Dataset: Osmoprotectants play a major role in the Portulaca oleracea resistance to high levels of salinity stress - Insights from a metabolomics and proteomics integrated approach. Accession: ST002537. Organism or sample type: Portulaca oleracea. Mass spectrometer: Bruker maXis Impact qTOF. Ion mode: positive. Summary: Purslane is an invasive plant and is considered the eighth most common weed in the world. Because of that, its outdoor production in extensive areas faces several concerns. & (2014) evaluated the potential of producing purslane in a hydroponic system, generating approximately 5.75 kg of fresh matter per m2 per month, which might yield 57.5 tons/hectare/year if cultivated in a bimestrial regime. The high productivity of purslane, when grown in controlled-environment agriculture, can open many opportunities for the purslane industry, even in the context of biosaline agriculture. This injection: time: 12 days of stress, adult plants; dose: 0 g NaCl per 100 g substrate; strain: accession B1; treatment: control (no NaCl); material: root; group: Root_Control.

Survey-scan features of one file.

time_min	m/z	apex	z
17.81	308.2	8.4e2	-
17.81	433.3	8.2e2	-
17.82	356.9	8.2e2	-
17.82	856.0	8.1e2	-
17.83	778.6	1.1e3	-
17.83	836.3	1.1e3	-
17.83	780.6	1.0e3	-
17.84	836.8	1.2e3	-
17.84	926.2	1.1e3	-
17.84	739.5	1.0e3	-
17.84	681.5	9.9e2	-
17.85	878.8	1.7e3	-
17.85	882.8	1.5e3	-
17.85	301.1	1.0e3	-
17.86	409.4	2.1e3	-
17.86	848.8	9.6e2	-
17.86	739.2	9.2e2	-
17.86	700.5	8.4e2	-
17.86	289.2	2.4e3	-
17.86	838.8	1.3e3	-
17.86	722.5	1.1e3	-
17.86	781.1	9.9e2	-
17.87	360.3	8.4e2	-
17.88	327.2	1.4e3	-
17.88	720.2	9.4e2	-
17.88	316.9	9.2e2	-
17.89	923.7	1.9e3	1
17.89	362.9	1.1e3	-
17.89	836.7	8.4e2	-
17.90	307.2	2.2e3	-
17.90	294.9	2.0e3	-
17.90	923.0	1.2e3	-
17.90	908.8	9.8e2	-
17.90	1041.7	9.0e2	-
17.90	441.3	8.2e2	-
17.91	369.3	1.1e3	-
17.91	285.0	1.4e3	-
17.91	868.1	1.0e3	-
17.91	864.8	9.7e2	-
17.91	797.9	8.6e2	-
17.91	897.1	8.6e2	-
17.92	907.8	1.3e3	-
17.92	983.7	9.3e2	-
17.93	410.4	1.2e3	-
17.93	362.9	9.9e2	-
17.93	1042.2	8.2e2	-
17.94	505.9	8.5e2	-
17.95	955.2	9.0e2	-
17.95	430.9	8.2e2	-
17.96	903.8	2.5e3	1
17.96	310.9	1.8e3	-
17.96	815.7	1.2e3	-
17.96	719.8	9.4e2	-
17.96	654.3	9.2e2	-
17.96	327.2	1.3e3	-
17.97	797.2	8.8e2	-
17.98	872.7	9.0e2	-
17.99	693.5	1.1e3	-
17.99	822.7	9.0e2	-
17.99	675.6	8.4e2	-
18.00	301.1	1.1e3	-
18.00	758.9	1.0e3	-
18.00	982.8	9.8e2	-
18.01	409.4	2.3e3	-
18.01	339.3	1.3e3	-
18.01	307.2	2.3e3	-
18.01	327.2	1.4e3	-
18.01	839.8	1.1e3	-
18.01	867.6	1.0e3	-
18.01	797.6	9.0e2	-
18.02	433.3	8.7e2	-
18.03	954.7	9.3e2	-
18.03	470.3	8.5e2	-
18.05	362.9	1.2e3	-
18.05	438.4	1.0e3	-
18.05	896.6	9.6e2	-
18.05	923.0	8.7e2	-
18.06	549.4	1.1e3	-
18.06	482.4	8.9e2	-
18.06	550.6	8.5e2	-
18.06	960.9	1.9e3	-
18.07	362.9	1.2e3	-
18.07	981.8	1.2e3	-
18.07	290.2	9.6e2	-
18.07	752.0	9.4e2	-
18.07	523.8	9.1e2	-
18.07	522.6	9.0e2	-
18.07	388.1	8.5e2	-
18.08	397.4	2.3e3	-
18.08	666.7	2.0e3	1
18.08	701.6	1.1e3	-
18.08	720.2	1.0e3	-
18.08	473.8	8.6e2	-
18.09	295.1	1.5e3	-
18.09	839.1	9.6e2	-
18.09	671.7	9.4e2	-
18.09	751.5	8.7e2	-
18.09	897.1	8.3e2	-
18.10	409.4	2.0e3	-
18.10	345.1	1.4e3	-
